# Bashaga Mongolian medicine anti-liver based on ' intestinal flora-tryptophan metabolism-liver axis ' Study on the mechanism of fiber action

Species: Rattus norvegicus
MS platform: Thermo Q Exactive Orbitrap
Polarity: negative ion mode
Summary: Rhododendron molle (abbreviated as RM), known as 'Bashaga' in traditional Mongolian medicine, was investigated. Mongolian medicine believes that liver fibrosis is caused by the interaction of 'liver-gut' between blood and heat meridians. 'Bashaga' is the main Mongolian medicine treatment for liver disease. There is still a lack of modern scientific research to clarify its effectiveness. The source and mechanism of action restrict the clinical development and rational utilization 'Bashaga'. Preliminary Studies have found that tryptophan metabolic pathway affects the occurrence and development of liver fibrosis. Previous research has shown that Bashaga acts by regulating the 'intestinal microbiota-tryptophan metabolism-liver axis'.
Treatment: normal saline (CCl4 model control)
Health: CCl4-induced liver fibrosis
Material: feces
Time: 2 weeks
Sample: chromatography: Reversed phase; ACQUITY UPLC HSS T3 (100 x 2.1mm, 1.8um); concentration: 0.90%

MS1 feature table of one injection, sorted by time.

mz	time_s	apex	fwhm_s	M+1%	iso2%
133.9224	682	2.2e5	38	-	-
264.9445	682	1.7e5	26	-	-
396.1460	682	1.6e5	53	-	-
178.8427	682	1.6e5	28	-	-
326.1876	682	1.3e5	15	-	-
497.2942	682	1.3e5	17	-	-
549.0863	682	1.2e5	13	-	-
356.0472	682	1.1e5	15	-	-
402.1442	682	1.1e5	8	-	-
452.8958	682	1.1e5	15	-	-
333.9382	682	9.5e4	13	-	-
435.9057	682	9.1e4	13	-	-
180.8392	682	8.0e4	17	-	-
593.4779	682	8.0e4	8	-	-
301.0332	682	7.8e4	11	-	-
537.8733	682	7.6e4	13	-	-
178.8392	682	7.5e4	15	-	-
339.1998	682	6.5e4	11	-	-
116.8935	682	4.1e4	49	-	-
158.9381	682	3.7e4	23	-	-
163.0251	682	3.0e4	47	-	-
115.9152	684	2.9e5	26	-	-
384.9085	684	2.4e5	113	-	-
102.9307	684	2.4e5	28	-	-
160.0240	684	1.8e5	70	-	-
176.8424	684	1.4e5	15	-	-
299.9309	684	1.4e5	38	-	-
115.9250	684	1.2e5	23	-	-
442.0900	684	6.8e4	8	-	-
444.0872	684	6.3e4	13	-	-
145.9178	684	6.2e4	30	-	-
503.8931	684	6.0e4	15	-	-
115.9273	684	3.7e4	32	-	-
169.8332	684	3.2e4	30	-	-
196.8525	684	3.0e4	17	-	-
101.9795	684	2.0e4	26	-	-
146.9207	686	2.5e5	41	-	-
216.8798	686	2.4e5	32	-	-
115.9160	686	2.2e5	23	-	-
197.8072	686	1.7e5	28	-	-
218.8759	686	1.6e5	32	-	-
248.9215	686	1.4e5	60	-	-
286.8837	686	1.3e5	34	-	-
199.9110	686	7.4e4	6	-	-
648.7753	686	6.6e4	24	-	-
297.7333	686	2.6e4	19	-	-
799.7664	686	2.4e4	15	-	-
155.8645	688	1.6e5	47	-	-
177.9077	688	1.1e5	32	-	-
145.9257	688	1.1e5	34	-	-
134.9206	688	7.3e4	13	-	-
204.9314	688	6.2e4	32	-	-
629.8123	688	6.1e4	32	-	-
144.9164	688	5.3e4	32	-	-
235.8196	690	3.0e5	32	-	-
218.8243	690	1.9e5	28	-	-
232.8250	690	1.4e5	43	-	-
202.8566	690	1.4e5	45	-	-
374.8795	690	1.2e5	55	-	-
626.7935	690	1.0e5	36	-	-
573.4519	690	9.9e4	34	-	-
259.9502	690	7.5e4	15	-	-
152.8855	690	7.1e4	19	-	-
202.9282	690	6.9e4	19	-	-
544.8349	690	6.4e4	24	-	-
481.1238	690	6.3e4	30	-	-
102.9365	690	6.0e4	21	-	-
711.7704	690	5.8e4	32	-	-
163.9169	690	4.8e4	9	-	-
796.7481	690	2.5e4	30	-	-
456.8389	692	2.2e5	45	19	-
153.8675	692	2.2e5	45	-	-
199.8503	692	1.9e5	28	23	-
497.2577	692	1.9e5	11	28	-
541.8164	692	1.7e5	32	-	-
459.8574	692	9.3e4	49	-	-
663.3568	692	9.1e4	9	-	-
245.0025	692	7.7e4	32	-	-
268.7790	692	7.5e4	32	-	-
227.8300	692	6.2e4	11	-	-
679.3514	692	5.9e4	9	-	-
224.8264	692	5.8e4	6	-	-
220.8725	692	5.7e4	23	-	-
520.2451	692	5.1e4	15	-	-
376.8764	692	5.0e4	9	-	-
594.9675	692	5.0e4	11	-	-
115.9526	694	6.4e4	32	-	-
220.8457	694	3.3e4	9	-	-
142.0399	694	2.1e4	17	-	-
115.9332	694	1.7e4	15	-	-
459.3480	697	3.3e5	6	-	-
253.7935	697	2.7e5	26	-	-
397.3321	697	1.9e5	11	-	-
593.4785	697	1.8e5	8	48	-
255.7907	697	1.8e5	32	-	-
148.9691	697	1.4e5	68	-	-
614.9520	697	1.1e5	24	-	-
244.8484	697	9.4e4	21	-	-
310.8417	697	8.2e4	28	-	-
332.9321	697	6.8e4	19	-	-
